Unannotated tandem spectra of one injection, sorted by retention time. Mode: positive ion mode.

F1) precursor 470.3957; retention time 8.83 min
**abundant (over 33%)** 429.3666
**less abundant (8 to 33%)** 430.3776 / 175.1104 / 411.3551 / 255.2017 / 96.0916 / 447.3861 / 187.1407 / 157.1073 / 257.2254 / 123.1211 / 185.1364 / 448.4011 / 173.1325

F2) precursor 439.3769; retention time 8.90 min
**abundant (over 33%)** 421.3427 / 165.1631 / 424.3971 / 407.2487 / 191.1839 / 401.2783 / 229.1648 / 403.3042 / 268.2168 / 301.1868 / 424.4321 / 149.1341 / 385.3591 / 124.0896

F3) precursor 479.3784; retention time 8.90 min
**abundant (over 33%)** 253.1044 / 99.0479 / 271.2152 / 273.1555 / 322.2473 / 259.1448 / 225.1131 / 113.0686 / 477.2592 / 179.1011 / 308.3419 / 171.0819 / 191.0021 / 221.1539

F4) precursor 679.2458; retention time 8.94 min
**abundant (over 33%)** 365.1351 / 337.1031 / 366.1389
**less abundant (8 to 33%)** 338.1026 / 677.4700 / 677.4103 / 383.3342 / 243.2090 / 361.2448
**low abundance (up to 8%)** 327.1803 / 579.4366 / 676.4725 / 264.2341 / 477.3849

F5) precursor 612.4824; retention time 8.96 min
**abundant (over 33%)** 412.3007 / 612.4869 / 439.3547 / 609.5125 / 610.5068 / 356.2487 / 413.3224 / 170.1231 / 440.3819 / 267.1518
**less abundant (8 to 33%)** 156.0992 / 184.1162 / 383.3188 / 100.0432

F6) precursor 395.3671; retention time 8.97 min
**abundant (over 33%)** 395.3656 / 377.2638 / 173.1301 / 393.3304
**less abundant (8 to 33%)** 147.1135 / 159.1143 / 230.2079 / 161.1326 / 106.0730 / 96.0890 / 165.1675 / 221.2336 / 198.1514 / 160.1228

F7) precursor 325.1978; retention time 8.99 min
**abundant (over 33%)** 325.2018
**less abundant (8 to 33%)** 137.0039 / 207.1351
**low abundance (up to 8%)** 213.0527 / 267.1481 / 280.2527 / 323.1449 / 279.2180

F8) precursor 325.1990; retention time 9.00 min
**abundant (over 33%)** 325.1966
**low abundance (up to 8%)** 141.0891 / 323.2388 / 157.1054 / 137.0942 / 287.0652 / 307.1911 / 269.1429 / 309.1986 / 323.1679

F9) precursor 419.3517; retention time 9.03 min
**abundant (over 33%)** 153.0537 / 417.3678 / 321.1555 / 95.0879
**less abundant (8 to 33%)** 223.1161 / 245.2144 / 326.3081 / 173.1317 / 161.1071 / 165.1597 / 183.1336 / 237.0426 / 417.3065

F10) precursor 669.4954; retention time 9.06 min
**abundant (over 33%)** 413.2900 / 365.1416 / 213.1133 / 453.3613 / 411.2690 / 667.4986 / 412.3566 / 439.3916 / 654.5850 / 383.2841 / 241.1651 / 440.3127 / 439.3658 / 117.0923

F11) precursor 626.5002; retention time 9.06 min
**abundant (over 33%)** 426.3175
**less abundant (8 to 33%)** 170.1127 / 427.3194 / 439.3725 / 626.4973 / 623.5124 / 171.1233
**low abundance (up to 8%)** 624.4815 / 191.1776 / 445.3203 / 624.4341 / 188.1271 / 257.2080 / 244.1482

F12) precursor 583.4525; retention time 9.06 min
**abundant (over 33%)** 583.4514
**less abundant (8 to 33%)** 411.3635 / 337.1000 / 581.4631 / 581.3563
**low abundance (up to 8%)** 279.2350 / 414.3813 / 568.5025 / 405.3022 / 439.3182 / 564.5351 / 298.2452 / 367.2457 / 188.1387

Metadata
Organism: Homo sapiens
Instrument: maXis
Material: skin swab
Clinical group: deceased
Extract: 80% methanol
Treatment: decomposition of donor body outdoors
Method: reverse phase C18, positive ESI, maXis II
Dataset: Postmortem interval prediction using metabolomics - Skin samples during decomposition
